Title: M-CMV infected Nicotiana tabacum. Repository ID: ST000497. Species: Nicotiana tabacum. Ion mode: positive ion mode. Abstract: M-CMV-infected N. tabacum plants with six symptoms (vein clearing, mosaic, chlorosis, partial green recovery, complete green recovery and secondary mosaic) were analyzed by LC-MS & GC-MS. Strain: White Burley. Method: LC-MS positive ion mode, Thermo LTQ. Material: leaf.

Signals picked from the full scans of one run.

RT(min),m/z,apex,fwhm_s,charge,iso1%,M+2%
3.25,214.0,6.0e4,2,1,26,-
3.25,807.4,3.8e4,2,1,52,-
3.25,434.2,3.7e4,2,1,36,-
3.25,497.6,3.2e4,3,-,-,-
3.25,232.2,2.4e4,4,-,-,-
3.25,167.0,2.3e4,23,-,-,-
3.25,439.3,1.9e4,4,-,-,-
3.25,348.2,1.9e4,5,-,-,-
3.25,386.2,1.8e4,1,-,-,-
3.25,160.4,1.7e4,2,-,-,-
3.25,351.3,1.3e4,5,-,-,-
3.26,347.3,4.4e4,3,-,-,-
3.26,466.8,3.6e4,2,1,45,18
3.26,162.2,2.9e4,4,-,-,-
3.26,497.4,2.7e4,3,-,-,-
3.26,489.5,2.4e4,5,-,-,-
3.26,305.2,2.3e4,4,-,-,-
3.26,231.2,2.3e4,3,-,-,-
3.26,405.3,2.2e4,3,-,-,-
3.26,464.4,1.9e4,2,-,-,-
3.26,350.2,1.9e4,3,-,-,-
3.26,221.0,1.8e4,3,-,-,-
3.26,287.4,1.5e4,4,-,-,-
3.26,373.2,1.3e4,3,-,-,-
3.26,578.4,1.3e4,7,-,-,-
3.26,385.3,1.3e4,2,-,-,-
3.27,209.4,3.1e4,3,-,-,-
3.27,423.3,3.0e4,3,1,27,-
3.27,352.3,2.1e4,2,-,-,-
3.27,438.3,1.9e4,5,-,-,-
3.27,269.1,1.6e4,4,-,-,-
3.27,292.2,1.4e4,4,-,-,-
3.27,353.2,1.4e4,3,-,-,-
3.27,491.3,1.4e4,5,-,-,-
3.27,255.2,1.4e4,3,-,-,-
3.27,945.5,1.3e4,3,-,-,-
3.27,520.5,7.0e4,2,1,33,-
3.27,194.2,3.3e4,5,-,-,-
3.27,226.2,3.3e4,5,-,-,-
3.27,630.8,3.2e4,3,1,36,-
